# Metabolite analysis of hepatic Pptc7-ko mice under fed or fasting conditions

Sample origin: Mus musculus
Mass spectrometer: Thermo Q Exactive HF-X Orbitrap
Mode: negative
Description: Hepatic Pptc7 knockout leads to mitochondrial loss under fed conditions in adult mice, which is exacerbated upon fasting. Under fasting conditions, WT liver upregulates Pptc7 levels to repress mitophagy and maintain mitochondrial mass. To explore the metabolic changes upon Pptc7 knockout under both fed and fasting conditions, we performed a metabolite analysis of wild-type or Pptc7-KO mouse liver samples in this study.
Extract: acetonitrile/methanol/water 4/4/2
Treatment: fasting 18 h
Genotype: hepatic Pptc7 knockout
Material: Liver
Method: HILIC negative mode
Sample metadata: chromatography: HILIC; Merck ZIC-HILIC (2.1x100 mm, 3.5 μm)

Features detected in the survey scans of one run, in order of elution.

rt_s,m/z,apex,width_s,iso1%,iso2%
485,71.0127,4.7e6,3,-,-
485,135.8938,3.5e6,3,-,-
485,167.8335,3.3e6,2,8,-
485,558.3335,2.8e6,2,29,44
485,256.0589,2.7e6,2,-,-
485,145.0132,2.4e6,3,-,-
485,254.0797,2.4e6,2,-,-
485,191.0190,2.2e6,3,-,-
485,258.0555,2.1e6,2,-,-
485,159.0290,1.8e6,2,-,-
485,116.0244,1.7e6,6,-,-
485,602.3461,1.7e6,2,30,-
485,599.3200,1.6e6,3,33,-
485,228.0088,1.6e6,6,-,-
485,85.0284,1.4e6,3,-,-
485,138.8592,1.4e6,7,-,-
485,556.3184,1.2e6,3,-,-
485,189.8609,1.2e6,2,-,-
485,115.0390,1.1e6,4,-,-
485,137.8909,1.1e6,3,-,-
485,261.0546,1.1e6,2,-,-
485,137.9856,9.6e5,3,-,-
485,258.0747,9.3e5,3,-,-
485,101.0233,9.3e5,7,-,-
485,188.0920,9.1e5,2,-,-
485,191.8575,8.8e5,2,-,-
485,226.7740,7.9e5,2,-,-
485,256.0765,7.2e5,2,-,-
485,115.0026,7.0e5,4,-,-
485,194.9550,6.9e5,9,-,-
485,528.3096,6.0e5,3,32,-
485,227.2147,5.5e5,2,-,-
485,147.0289,5.5e5,4,-,-
486,169.8332,4.9e6,3,-,-
486,84.9501,3.3e6,3,-,-
486,153.8676,3.1e6,3,-,-
486,171.8307,2.6e6,3,-,-
486,508.3406,2.5e6,3,30,-
486,155.8647,2.1e6,3,-,-
486,135.9700,1.7e6,19,-,-
486,83.0128,1.5e6,3,-,-
486,124.9870,9.4e5,7,-,-
486,281.0987,9.1e5,5,-,-
486,130.0499,8.7e5,7,-,-
486,174.8386,8.7e5,2,-,-
486,96.9687,7.4e5,3,-,-
486,173.8281,6.9e5,3,-,-
486,193.8148,5.8e5,2,-,-
486,144.8654,5.5e5,2,-,-
486,94.0288,5.3e5,5,-,-
486,167.8362,3.9e6,2,-,-
486,235.9532,3.9e6,36,-,-
486,190.8585,3.2e6,3,-,-
486,192.8556,2.0e6,3,-,-
486,114.9352,1.8e6,3,-,-
486,506.3251,1.2e6,3,22,-
486,130.9911,8.5e5,6,-,-
486,217.8777,5.5e5,2,-,-
486,221.7999,5.4e5,7,-,-
487,580.3618,4.0e6,3,35,-
487,120.0373,9.7e5,82,-,-
487,504.3094,2.8e6,3,26,-
487,116.9334,9.0e5,4,-,-
487,568.3614,7.9e5,3,-,-
487,140.9846,6.6e5,4,-,-
487,269.2119,6.5e5,6,22,-
487,171.0266,5.7e5,15,-,-
488,125.8991,3.0e6,43,13,-
488,619.2888,1.7e6,3,-,-
488,147.0440,8.0e5,3,-,-
488,190.0350,6.6e5,6,-,-
489,253.0310,2.1e6,9,-,-
489,636.3495,1.7e6,3,40,-
489,557.3206,1.6e6,3,24,-
489,283.0779,1.1e6,5,-,-
489,537.3309,1.0e6,3,-,-
489,102.0186,7.7e5,39,-,-
489,540.3305,7.7e5,4,27,-
489,659.4043,5.8e5,2,-,-
489,599.3200,2.0e6,3,28,-
489,552.3306,1.6e6,3,30,-
489,127.8963,1.1e6,40,-,-
489,116.9275,9.1e5,16,-,-
489,162.9815,5.9e5,36,-,-
490,155.8732,2.1e6,18,-,-
490,158.9382,1.5e6,13,-,-
490,140.9074,1.3e6,9,-,-
490,140.9863,6.8e5,6,-,-
490,141.1264,5.8e5,9,-,-
490,130.0500,1.4e6,6,7,-
490,157.8711,1.1e6,17,-,-
490,169.9280,5.5e5,15,-,-
491,290.9448,6.5e5,12,-,-
491,141.0472,6.3e5,7,-,-
492,246.0744,3.7e6,5,9,-
492,147.0441,1.3e6,5,10,-
492,116.9334,1.3e6,10,-,-
492,85.0033,1.2e6,6,-,-
492,141.1231,1.0e6,4,-,-
492,90.0266,8.0e5,6,-,-
492,249.0490,7.5e5,6,-,-
492,322.0606,5.4e5,6,17,-
493,116.0244,2.1e6,27,8,-
493,91.0291,1.2e6,122,-,-
493,134.0462,9.7e5,34,-,-
493,88.0393,9.4e5,92,-,-
494,114.9352,2.6e6,14,-,-
494,79.9562,5.7e5,3,-,-
494,124.0063,5.4e5,2,-,-
494,148.9055,7.9e5,7,-,-
494,197.9625,5.4e5,50,-,-
496,80.9641,4.6e6,3,-,-
496,146.9075,1.8e6,35,-,-
496,110.9747,2.0e6,3,-,-
496,313.9307,1.6e6,62,-,-
496,568.2681,6.0e5,4,29,-
496,141.1262,5.6e5,4,-,-
498,524.2992,1.1e6,5,21,-
498,98.9480,9.1e5,34,-,-
498,140.9853,8.4e5,4,-,-
499,199.0969,1.4e6,4,12,-
500,99.0077,1.3e6,3,6,-
500,119.9459,1.1e6,7,-,-
501,130.1813,1.4e6,4,-,-
502,140.9073,1.4e6,7,-,-
503,226.0747,3.2e6,4,-,-
503,283.1637,2.9e6,4,12,-
503,288.0763,2.8e6,5,10,-
503,208.9340,2.5e6,6,-,-
503,272.0988,1.7e6,5,23,15
503,119.9459,1.4e6,4,-,-
503,188.0452,1.2e6,5,-,-
503,210.9309,1.1e6,6,-,-
503,304.0522,1.0e6,4,-,-
503,187.0968,9.4e5,4,-,-
503,294.0933,9.1e5,5,10,-
503,130.9561,9.1e5,5,-,-
503,359.1497,8.3e5,4,-,-
503,370.0790,7.1e5,6,-,-
503,286.9117,7.0e5,10,-,-
503,141.1265,6.3e5,4,-,-
503,228.0639,6.1e5,5,-,-
503,343.1721,5.8e5,4,-,-
503,378.1205,5.5e5,4,-,-
503,374.2446,5.4e5,39,-,-
503,215.0644,1.7e6,5,7,-
503,131.0837,1.0e6,5,-,-
503,171.0655,6.5e5,3,-,-
503,296.6166,5.7e5,6,-,-
504,111.0077,1.0e6,82,-,-
504,141.1232,8.9e5,9,-,-
504,146.8493,7.0e5,7,-,-
506,99.0077,1.4e6,4,6,-
506,124.0006,1.2e6,53,-,-
506,119.9460,1.2e6,14,-,-
508,114.9353,2.5e6,17,-,-
511,140.9858,8.5e5,4,-,-
511,292.1764,6.0e5,4,18,-
512,79.9563,1.8e6,4,-,-
512,124.0064,1.2e6,2,-,-
512,285.0855,1.1e6,5,15,-
512,111.9462,8.8e5,2,-,-
513,282.0841,2.7e6,5,13,-
513,296.6167,1.6e6,5,23,-
513,141.0467,6.2e5,4,-,-
513,130.1131,5.8e5,3,24,-
514,84.9501,1.1e6,3,-,-
514,131.0340,1.1e6,4,-,-
514,146.8491,7.4e5,8,-,-
514,147.0791,5.2e5,6,-,-
514,140.9071,1.5e6,6,-,-
514,129.9899,1.4e6,4,-,-
514,141.1232,1.1e6,5,-,-
514,130.1814,9.8e5,5,10,-
515,288.0763,2.1e6,5,12,-
515,253.0310,2.0e6,5,-,-
515,215.0644,1.3e6,5,-,-
515,272.0988,1.2e6,4,18,14
515,226.0747,9.5e5,5,-,-
515,184.0094,7.6e5,62,-,-
515,283.1636,6.2e5,4,-,-
515,294.0933,5.8e5,5,-,-
515,130.1142,5.6e5,4,20,-
516,370.0790,7.0e5,5,16,-
516,130.0600,6.0e5,4,-,-
516,140.9855,8.1e5,4,-,-
517,84.9501,1.0e6,16,-,-
519,235.9732,3.0e6,39,-,-
519,148.9692,1.3e6,61,-,-
519,621.3344,8.8e5,5,29,-
519,116.0244,2.0e6,37,-,-
519,158.9880,5.8e5,84,-,-
520,595.3190,6.0e5,5,34,-
523,127.0003,2.6e6,70,4,-
523,147.9620,7.0e5,61,-,-
523,167.9309,1.6e6,63,-,-
523,99.0077,1.1e6,3,-,-
523,199.0370,8.6e5,5,7,-
523,146.8497,6.3e5,8,-,-
524,85.0033,1.1e6,3,-,-
